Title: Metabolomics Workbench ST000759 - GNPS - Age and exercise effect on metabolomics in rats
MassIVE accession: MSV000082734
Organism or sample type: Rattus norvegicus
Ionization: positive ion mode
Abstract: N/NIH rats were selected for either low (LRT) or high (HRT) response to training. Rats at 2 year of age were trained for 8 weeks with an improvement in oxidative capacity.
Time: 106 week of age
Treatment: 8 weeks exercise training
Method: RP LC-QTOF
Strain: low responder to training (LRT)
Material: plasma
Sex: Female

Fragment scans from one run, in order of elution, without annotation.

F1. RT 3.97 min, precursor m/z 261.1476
Vs [50-100%]: 98.9759,261.1447
S [15-50%]: 141.0009,201.0629,141.0415,139.9993,159.0240,141.0101,160.0345,99.9792,159.0384
M [4-15%]: 159.0593,226.1866,177.0812,160.0421,158.9982,88.1099
W [0-4%]: 159.9973,144.9253,120.0911

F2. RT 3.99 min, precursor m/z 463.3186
Vs [50-100%]: 463.3188
S [15-50%]: 445.3847
M [4-15%]: 428.3569,446.3705
W [0-4%]: 166.0893,203.1040,165.0890,358.9579,400.3751,343.2272,151.0717,178.0824,167.0859,204.1113,57.0737,152.0782,111.1180,59.0614,217.1302,88.1155

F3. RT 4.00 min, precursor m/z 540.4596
Vs [50-100%]: 540.4563,102.1287
M [4-15%]: 505.3792,413.2680
W [0-4%]: 393.1485,100.1148,523.4526,133.0866,59.0671,523.4271,60.0836,327.2072,88.1130

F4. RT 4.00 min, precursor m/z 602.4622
Vs [50-100%]: 602.4636
S [15-50%]: 88.1130
M [4-15%]: 543.3412
W [0-4%]: 414.2618,416.2502,133.0860,416.2718,146.9826,585.4728,212.1232,414.2706,88.0734,417.2688,397.3759

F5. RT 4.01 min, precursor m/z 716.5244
Vs [50-100%]: 716.5290
S [15-50%]: 177.0905
M [4-15%]: 326.3388
W [0-4%]: 503.2819,391.2952,681.5045,133.0622,309.1667,617.1735,656.3864,391.2792,714.2695,643.4259,565.3121,451.1720,699.5226,149.0216,133.0837,503.2572

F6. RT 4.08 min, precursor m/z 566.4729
Vs [50-100%]: 566.4773
S [15-50%]: 88.1130,369.3504
W [0-4%]: 479.3755,564.6788,548.3857,257.2259,507.2606,233.2260

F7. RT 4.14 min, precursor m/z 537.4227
Vs [50-100%]: 537.4252
S [15-50%]: 59.0627
W [0-4%]: 433.2977,417.2822,479.3725,146.1543,535.7221,477.3438,477.2138,375.2872

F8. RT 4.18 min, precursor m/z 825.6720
Vs [50-100%]: 541.3925,825.6727
S [15-50%]: 808.6479
M [4-15%]: 175.1321,233.1736,291.2154
W [0-4%]: 117.0911,349.2579

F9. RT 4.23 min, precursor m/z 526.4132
Vs [50-100%]: 526.4086,177.0909
M [4-15%]: 327.1814,133.0634
W [0-4%]: 327.2063,509.4115,88.1120,509.3825,509.4519,413.2734,509.3617

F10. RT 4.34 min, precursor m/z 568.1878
Vs [50-100%]: 568.1899,371.0980,355.0671,519.1359,281.0494
S [15-50%]: 237.0782,503.1096,266.9988,415.0320,223.0631,297.0812
M [4-15%]: 341.0208,147.0652,207.0272,533.4514,551.3448,399.3054,505.9235,184.0711,429.0883,311.1064,508.3630

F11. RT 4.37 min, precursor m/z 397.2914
Vs [50-100%]: 397.2923
S [15-50%]: 59.0630,338.3405
M [4-15%]: 285.1674,173.0406,155.0310,60.0654,88.1134
W [0-4%]: 379.3106,60.0821,256.9567,321.3164,310.1697,216.9482,380.3667,102.1286,352.3438,303.3050,339.3495,355.1796,338.9659,276.9411

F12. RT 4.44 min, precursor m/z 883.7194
Vs [50-100%]: 599.4324,883.7117
S [15-50%]: 866.6888
M [4-15%]: 175.1322,233.1730
W [0-4%]: 291.2115,349.2590,117.0916,407.3029

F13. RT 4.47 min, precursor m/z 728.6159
Vs [50-100%]: 391.2834
S [15-50%]: 149.0230
M [4-15%]: 279.1588,167.0325,728.6129,261.1484
W [0-4%]: 113.1328

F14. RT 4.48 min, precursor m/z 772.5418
Vs [50-100%]: 772.5452
M [4-15%]: 435.3445,435.4024,184.0724
W [0-4%]: 755.4709,701.5484,385.3870,755.5214,338.3366,177.0498,417.3336,383.3679,435.2067,382.1829,379.2892,195.0673

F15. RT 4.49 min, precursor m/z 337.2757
Vs [50-100%]: 254.1587,153.0639,201.0446,238.1576,216.9616
S [15-50%]: 194.0933,320.3014,279.0914,150.0630,59.0639,212.1046,149.1093,279.1035,254.1327,167.0821,151.0849,151.1040,84.0825
M [4-15%]: 216.9419

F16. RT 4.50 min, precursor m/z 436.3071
Vs [50-100%]: 376.2884
S [15-50%]: 149.0230,391.2835
M [4-15%]: 374.2748,167.0328,279.1575
W [0-4%]: 366.2741,153.0546,261.1487,380.2905,419.1664,372.2558,394.3102,310.2092,113.1309,419.3126

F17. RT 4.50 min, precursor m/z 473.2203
Vs [50-100%]: 417.1589,473.2198
S [15-50%]: 413.2658
M [4-15%]: 361.0949,147.0193,165.0298
W [0-4%]: 305.0326,229.0003,210.9907,147.1156

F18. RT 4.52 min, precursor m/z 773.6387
Vs [50-100%]: 436.3092,773.6415
M [4-15%]: 376.2883
W [0-4%]: 391.2852,436.4068,435.3994

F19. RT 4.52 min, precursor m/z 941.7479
Vs [50-100%]: 941.7574,657.4753
S [15-50%]: 924.7295
M [4-15%]: 175.1324,233.1733
W [0-4%]: 291.2162,349.2574,407.2998,117.0925

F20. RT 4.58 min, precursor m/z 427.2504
Vs [50-100%]: 427.2510
S [15-50%]: 179.0004
M [4-15%]: 164.9838,247.0635
W [0-4%]: 261.0795,88.1131,194.9945,263.0519,165.0865,323.0340,344.9867,329.1286,180.9794,213.1326,329.1432,162.9746,262.9823

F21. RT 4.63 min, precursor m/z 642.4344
Vs [50-100%]: 625.3206
S [15-50%]: 625.4067,642.4370
M [4-15%]: 513.1982,569.2571,512.1929,505.3470,568.2606,385.2945
W [0-4%]: 119.0864,511.1887,487.3407,624.3210,601.4336

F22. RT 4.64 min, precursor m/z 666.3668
Vs [50-100%]: 621.3092,666.3673
M [4-15%]: 509.1837,565.2480
W [0-4%]: 453.1218,335.1771,433.1523

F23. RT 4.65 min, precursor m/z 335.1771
Vs [50-100%]: 335.1773
S [15-50%]: 149.0228,243.1778,283.1424,215.1445
M [4-15%]: 271.2035,223.0549,159.0798,279.1202,256.9657,227.0865,279.1091
W [0-4%]: 256.1763,213.1645,129.0709,271.2152,91.0498

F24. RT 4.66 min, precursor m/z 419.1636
Vs [50-100%]: 419.1618,149.0241
S [15-50%]: 293.1770,275.1631
M [4-15%]: 127.1483,85.1031,363.1071,71.0886,167.0353,279.1211,275.1788,271.1926,273.2112,57.0724,337.1781
W [0-4%]: 223.0568,231.0043,225.0622,141.1668,336.1849,135.0204,91.0552

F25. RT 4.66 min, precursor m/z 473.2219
Vs [50-100%]: 417.1586
S [15-50%]: 473.2210
M [4-15%]: 147.0201,361.0956,165.0309
W [0-4%]: 229.0019,305.0328,147.1172,210.9913,361.1898

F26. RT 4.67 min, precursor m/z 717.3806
Vs [50-100%]: 717.3748
S [15-50%]: 97.0759,184.0727
W [0-4%]: 622.2869,682.5283,659.2490

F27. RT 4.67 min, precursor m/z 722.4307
Vs [50-100%]: 722.4242
S [15-50%]: 621.3086,102.1287
M [4-15%]: 509.1826
W [0-4%]: 565.2454,60.0834,720.1246,100.1128

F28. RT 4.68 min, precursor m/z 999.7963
Vs [50-100%]: 999.7989,715.5176
S [15-50%]: 982.7681
M [4-15%]: 233.1736,175.1319
W [0-4%]: 291.2126,643.2937,407.2958,349.2610,645.2983,465.3375

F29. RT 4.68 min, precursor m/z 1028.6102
Vs [50-100%]: 621.3082
S [15-50%]: 638.3337,1028.6088
M [4-15%]: 565.2469,509.1823
W [0-4%]: 391.2822

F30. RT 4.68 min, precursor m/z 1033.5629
Vs [50-100%]: 1033.5629,643.2883
S [15-50%]: 413.2651
